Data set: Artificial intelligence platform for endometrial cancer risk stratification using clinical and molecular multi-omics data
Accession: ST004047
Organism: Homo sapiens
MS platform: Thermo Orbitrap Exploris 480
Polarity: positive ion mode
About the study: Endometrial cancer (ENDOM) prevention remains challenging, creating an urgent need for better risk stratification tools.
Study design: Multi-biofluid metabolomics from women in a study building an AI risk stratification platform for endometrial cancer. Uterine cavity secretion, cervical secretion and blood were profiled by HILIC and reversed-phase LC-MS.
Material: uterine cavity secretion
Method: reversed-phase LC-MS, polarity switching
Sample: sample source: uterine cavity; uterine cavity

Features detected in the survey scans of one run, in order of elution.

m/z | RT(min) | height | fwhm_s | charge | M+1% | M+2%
951.488 | 4.95 | 8.3e5 | 3 | - | - | -
669.755 | 4.97 | 3.2e6 | 3 | 3 | 99 | -
506.825 | 4.97 | 2.1e6 | 3 | 2 | 41 | -
152.071 | 4.97 | 2.0e6 | 3 | - | - | -
1030.227 | 4.97 | 1.9e6 | 7 | - | - | -
1144.473 | 4.97 | 1.8e6 | 5 | - | - | -
913.116 | 4.97 | 1.6e6 | 3 | - | - | -
936.933 | 4.97 | 1.5e6 | 4 | - | - | -
857.269 | 4.97 | 1.5e6 | 11 | 2 | 80 | -
779.518 | 4.97 | 1.3e6 | 13 | - | - | -
952.523 | 4.97 | 1.2e6 | 12 | - | - | -
158.049 | 4.97 | 1.2e6 | 102 | - | - | -
184.097 | 4.97 | 1.0e6 | 3 | - | - | -
1094.936 | 4.97 | 9.3e5 | 5 | - | - | -
841.115 | 4.98 | 4.2e6 | 4 | 3 | 155 | -
684.431 | 4.98 | 2.7e6 | 3 | 3 | 93 | -
608.304 | 4.98 | 2.0e6 | 4 | 2 | 75 | -
631.088 | 4.98 | 1.8e6 | 3 | 2 | 106 | -
1030.427 | 4.98 | 1.6e6 | 8 | - | - | -
518.083 | 4.98 | 1.5e6 | 3 | - | - | -
267.168 | 4.98 | 1.3e6 | 3 | - | - | -
1030.128 | 4.98 | 1.3e6 | 5 | 2 | 101 | -
517.831 | 4.98 | 1.1e6 | 4 | 2 | 65 | -
848.443 | 4.98 | 9.1e5 | 3 | 3 | 121 | -
779.391 | 4.98 | 8.5e5 | 3 | 1 | 53 | -
1144.360 | 4.98 | 7.9e5 | 5 | 3 | 283 | -
631.339 | 4.99 | 2.3e6 | 4 | - | - | -
936.571 | 4.99 | 1.8e6 | 5 | - | - | -
699.106 | 4.99 | 1.5e6 | 4 | 3 | 115 | -
540.095 | 4.99 | 1.3e6 | 3 | - | - | -
528.838 | 4.99 | 1.1e6 | 4 | - | - | -
529.089 | 4.99 | 1.1e6 | 4 | - | - | -
959.470 | 4.99 | 1.0e6 | 3 | - | - | -
1030.727 | 4.99 | 8.3e5 | 7 | - | - | -
857.169 | 4.99 | 8.1e5 | 6 | - | - | -
174.185 | 5.00 | 1.4e6 | 4 | - | - | -
937.026 | 5.00 | 1.2e6 | 8 | - | - | -
551.102 | 5.00 | 1.1e6 | 3 | - | - | -
713.781 | 5.00 | 9.3e5 | 3 | 3 | 138 | -
539.845 | 5.00 | 9.2e5 | 4 | 2 | 78 | -
